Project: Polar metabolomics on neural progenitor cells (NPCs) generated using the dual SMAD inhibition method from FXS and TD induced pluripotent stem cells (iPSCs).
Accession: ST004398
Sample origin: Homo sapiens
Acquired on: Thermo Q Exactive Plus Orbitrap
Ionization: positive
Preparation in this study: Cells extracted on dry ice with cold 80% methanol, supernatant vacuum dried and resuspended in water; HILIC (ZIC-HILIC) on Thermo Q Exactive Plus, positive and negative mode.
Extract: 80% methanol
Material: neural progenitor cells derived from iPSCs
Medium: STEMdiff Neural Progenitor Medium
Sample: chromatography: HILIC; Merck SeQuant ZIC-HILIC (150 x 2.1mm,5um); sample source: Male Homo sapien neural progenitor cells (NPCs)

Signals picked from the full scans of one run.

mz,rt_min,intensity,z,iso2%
290.165,2.77,1.0e5,-,-
138.091,2.77,9.4e4,-,-
182.190,2.77,8.7e4,-,-
190.050,2.77,7.6e4,-,-
262.113,2.77,7.2e4,-,-
205.086,2.77,6.7e4,-,-
176.093,2.77,6.5e4,-,-
239.128,2.77,5.9e4,-,-
171.185,2.79,1.3e5,-,-
103.087,2.79,7.4e4,-,-
116.062,2.79,6.0e4,-,-
138.055,2.79,5.8e4,-,-
192.102,2.79,5.0e4,-,-
151.096,2.82,4.2e5,-,-
168.123,2.82,1.2e5,-,-
100.076,2.84,2.8e5,-,-
83.082,2.84,1.1e5,-,-
251.089,2.84,7.3e4,-,-
122.060,2.84,5.2e4,-,-
448.290,2.86,8.1e4,-,-
141.102,2.86,6.4e4,-,-
118.069,2.89,7.2e4,-,-
756.587,2.89,5.9e4,-,-
76.076,2.89,4.9e4,-,-
206.139,2.91,1.2e5,-,-
140.071,2.91,8.1e4,-,-
156.102,2.91,6.1e4,-,-
332.315,2.94,2.1e5,-,-
91.052,2.94,1.0e5,-,-
332.304,2.94,9.9e4,-,-
181.108,2.94,7.8e4,-,-
240.268,2.94,7.7e4,-,-
364.332,2.96,1.7e5,-,-
398.266,2.96,1.1e5,-,-
335.341,2.96,9.0e4,-,-
235.111,2.96,8.3e4,-,-
197.117,2.96,6.4e4,-,-
174.058,2.98,1.6e5,-,-
104.053,2.98,1.2e5,-,-
515.413,2.98,1.1e5,-,-
